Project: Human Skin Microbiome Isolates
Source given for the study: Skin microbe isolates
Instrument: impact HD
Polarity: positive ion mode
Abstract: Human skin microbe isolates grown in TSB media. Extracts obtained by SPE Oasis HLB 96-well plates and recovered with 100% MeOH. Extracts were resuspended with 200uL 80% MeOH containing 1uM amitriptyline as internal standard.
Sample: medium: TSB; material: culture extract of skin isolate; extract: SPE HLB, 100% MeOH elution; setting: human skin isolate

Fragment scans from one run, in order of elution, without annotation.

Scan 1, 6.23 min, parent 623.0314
[125.9683] 5; [269.9244] 6; [289.9316] 9; [290.9164] 5; [291.9258] 4; [329.9494] 6; [331.9439] 15; [351.9516] 10; [373.9565] 5; [391.9676] 4; [393.9641] 26; [395.9617] 6; [413.9712] 15; [415.9672] 15; [455.9831] 20; [457.9796] 7; [475.9893] 26; [477.9855] 37; [540.0038] 100; [541.0064] 9; [558.0162] 32; [623.0322] 89

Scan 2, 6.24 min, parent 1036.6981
[86.0696] 12; [199.1624] 12; [201.1065] 13; [227.1596] 19; [328.1781] 19; [342.1937] 14; [352.2418] 23; [370.2514] 14; [441.2658] 44; [459.2748] 12; [465.3303] 20; [483.3403] 29; [554.3552] 17; [578.4100] 17; [596.4257] 28; [597.4326] 13; [685.4520] 100; [686.4559] 37; [695.4962] 14; [711.4533] 12; [923.6107] 13; [1036.6973] 86

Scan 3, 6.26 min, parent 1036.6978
[199.1637] 11; [227.1604] 32; [245.1717] 13; [328.1782] 28; [342.1926] 20; [352.2407] 31; [370.2496] 21; [395.2575] 13; [441.2642] 47; [442.2733] 11; [465.3299] 25; [483.3397] 29; [554.3572] 13; [578.4171] 17; [596.4280] 34; [685.4523] 100; [686.4516] 31; [695.5020] 13; [711.4576] 13; [923.6176] 18; [1018.6897] 13; [1036.6995] 81

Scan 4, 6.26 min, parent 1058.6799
[707.4354] 1; [814.5174] 1; [1058.6783] 100

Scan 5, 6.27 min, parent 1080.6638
[1062.6443] 12; [1063.6898] 5; [1080.6605] 100

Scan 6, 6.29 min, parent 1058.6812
[707.4247] 1; [1058.6798] 100

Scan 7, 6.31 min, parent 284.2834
[74.0312] 4; [79.0251] 4; [83.0581] 4; [85.0359] 3; [88.0489] 13; [95.0583] 7; [102.0664] 12; [121.0751] 4; [158.1362] 3; [172.1516] 5; [284.2823] 100

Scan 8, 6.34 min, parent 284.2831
[88.0490] 7; [97.0770] 4; [102.0674] 12; [116.0837] 3; [128.0827] 3; [130.1007] 5; [134.0735] 4; [284.2834] 100

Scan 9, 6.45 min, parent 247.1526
[83.0332] 3; [98.0339] 3; [107.0355] 12; [120.0578] 7; [124.0639] 100; [125.0690] 2; [148.0661] 20; [149.0720] 3; [153.0440] 3; [165.0941] 9; [189.0939] 3

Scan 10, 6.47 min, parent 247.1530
[83.0337] 3; [98.0316] 2; [107.0358] 8; [120.0574] 5; [124.0632] 100; [125.0663] 3; [148.0658] 20; [154.0560] 5; [165.0945] 12; [189.0951] 2

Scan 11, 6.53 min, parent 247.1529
[70.0373] 3; [83.0323] 4; [107.0356] 16; [120.0566] 9; [124.0633] 100; [125.0670] 4; [148.0665] 33; [154.0538] 3; [165.0942] 5; [189.0953] 4

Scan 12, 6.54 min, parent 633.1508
[286.9938] 5; [357.0641] 5; [631.4626] 8; [633.1494] 100

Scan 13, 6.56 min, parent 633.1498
[73.0174] 3; [147.0514] 2; [225.0406] 2; [284.0329] 2; [285.0082] 4; [299.0595] 3; [355.0652] 4; [356.0517] 3; [358.0581] 4; [631.4608] 4; [633.1481] 100

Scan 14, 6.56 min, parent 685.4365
[685.4374] 100

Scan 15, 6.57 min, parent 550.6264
[97.0380] 3; [298.3330] 3; [487.4124] 3; [548.4453] 4; [550.6272] 100

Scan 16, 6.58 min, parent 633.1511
[223.0478] 3; [225.0349] 3; [282.0370] 2; [284.9945] 3; [286.0056] 3; [286.9953] 2; [299.0614] 3; [301.0480] 2; [329.2334] 3; [355.0575] 3; [356.0634] 3; [357.0612] 10; [358.0606] 2; [361.0169] 3; [429.0922] 2; [631.3759] 2; [631.4797] 4; [633.1489] 100

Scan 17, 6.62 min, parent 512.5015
[90.9492] 7; [184.8689] 7; [193.0658] 9; [228.2190] 9; [256.2500] 100; [257.2548] 20; [274.2631] 6; [283.2532] 76; [284.2551] 15; [311.2855] 10; [325.1505] 7; [451.2256] 6; [465.2116] 7; [509.2377] 6; [512.5022] 72

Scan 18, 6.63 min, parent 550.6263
[128.9323] 3; [184.8726] 5; [209.0626] 3; [298.3373] 5; [299.3352] 3; [494.0080] 3; [547.4635] 3; [550.6258] 100

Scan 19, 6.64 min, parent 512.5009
[88.0479] 10; [223.0806] 6; [228.2131] 16; [237.1113] 5; [256.2501] 100; [257.2565] 25; [274.2616] 10; [283.2524] 84; [284.2580] 18; [509.2826] 7; [509.3492] 6; [512.4977] 56

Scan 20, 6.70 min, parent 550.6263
[282.2658] 3; [298.3377] 4; [547.3172] 2; [547.4260] 3; [550.6267] 100

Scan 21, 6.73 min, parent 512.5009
[109.0785] 5; [197.0634] 6; [228.2193] 7; [256.2513] 87; [257.2534] 19; [274.2589] 7; [283.2532] 100; [284.2563] 23; [295.1399] 7; [311.2849] 8; [509.2444] 6; [510.3441] 14; [512.5023] 50

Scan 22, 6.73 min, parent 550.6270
[102.1019] 2; [212.9994] 2; [298.3318] 3; [494.0022] 2; [547.3888] 2; [550.6263] 100

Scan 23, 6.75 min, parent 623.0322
[269.9236] 4; [287.9363] 4; [289.9315] 7; [290.9161] 5; [329.9485] 4; [331.9440] 14; [333.9389] 5; [351.9528] 9; [353.9471] 5; [373.9588] 5; [393.9643] 25; [395.9604] 4; [413.9723] 14; [415.9665] 14; [455.9835] 20; [457.9797] 6; [475.9897] 22; [477.9855] 40; [540.0046] 100; [541.0067] 11; [558.0156] 31; [623.0316] 96

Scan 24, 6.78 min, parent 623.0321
[125.9690] 5; [287.9354] 4; [289.9322] 7; [290.9158] 5; [329.9489] 4; [331.9448] 15; [333.9398] 5; [351.9509] 9; [353.9478] 5; [373.9585] 5; [393.9640] 25; [413.9726] 16; [415.9669] 13; [455.9828] 19; [457.9795] 7; [475.9906] 22; [477.9859] 37; [478.9841] 4; [540.0042] 100; [541.0079] 11; [558.0146] 36; [623.0322] 90

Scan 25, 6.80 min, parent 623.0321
[125.9674] 4; [269.9252] 4; [287.9365] 4; [289.9310] 6; [311.9378] 4; [329.9482] 4; [331.9444] 13; [351.9516] 9; [353.9486] 5; [393.9635] 22; [395.9612] 6; [413.9719] 15; [415.9658] 14; [455.9843] 20; [457.9771] 6; [475.9903] 22; [477.9858] 36; [478.9820] 4; [540.0039] 97; [541.0067] 9; [558.0143] 31; [623.0311] 100

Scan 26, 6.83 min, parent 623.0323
[269.9249] 5; [287.9372] 4; [289.9302] 7; [291.9261] 4; [329.9492] 4; [331.9447] 14; [349.9559] 4; [351.9515] 10; [353.9481] 5; [373.9565] 5; [393.9637] 24; [395.9600] 4; [413.9714] 15; [415.9669] 14; [455.9834] 20; [457.9795] 7; [475.9889] 23; [477.9854] 39; [540.0039] 100; [541.0071] 10; [558.0146] 33; [623.0321] 98

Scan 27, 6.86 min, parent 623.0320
[125.9687] 4; [269.9243] 5; [289.9322] 6; [290.9168] 5; [291.9277] 4; [331.9433] 14; [351.9523] 8; [353.9478] 5; [373.9581] 4; [393.9637] 24; [395.9595] 5; [413.9701] 15; [415.9661] 13; [455.9825] 22; [457.9781] 6; [475.9900] 23; [477.9861] 39; [478.9848] 4; [540.0044] 100; [541.0069] 10; [558.0166] 31; [623.0314] 92

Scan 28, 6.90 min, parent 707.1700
[90.9504] 2; [158.9437] 2; [223.0518] 2; [225.0284] 1; [227.0249] 1; [282.0416] 2; [284.9990] 2; [299.0540] 3; [300.0542] 2; [355.0603] 1; [356.0638] 2; [357.0558] 1; [358.0534] 2; [360.0192] 2; [495.2626] 4; [551.3281] 4; [607.3900] 3; [663.4587] 2; [664.4619] 2; [705.3915] 2; [705.5095] 2; [707.1692] 100

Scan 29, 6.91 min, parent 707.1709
[284.9964] 2; [299.0541] 1; [300.0510] 2; [301.0516] 1; [355.0660] 2; [356.0532] 1; [357.0597] 3; [359.0208] 2; [360.0210] 2; [361.0145] 2; [362.0226] 2; [431.0819] 2; [495.2646] 3; [551.3246] 3; [552.3324] 2; [607.3873] 3; [663.4459] 2; [664.4695] 1; [705.3933] 2; [705.4949] 2; [705.5628] 1; [707.1714] 100

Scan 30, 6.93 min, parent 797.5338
[137.0339] 4; [194.9859] 100; [198.9570] 7; [209.0637] 4; [213.1075] 4; [216.9691] 4; [441.2302] 4; [603.5273] 14; [604.5331] 8; [625.5070] 7; [793.5036] 4; [794.4348] 4; [794.5048] 7; [794.5873] 5; [795.5061] 5; [797.5367] 14
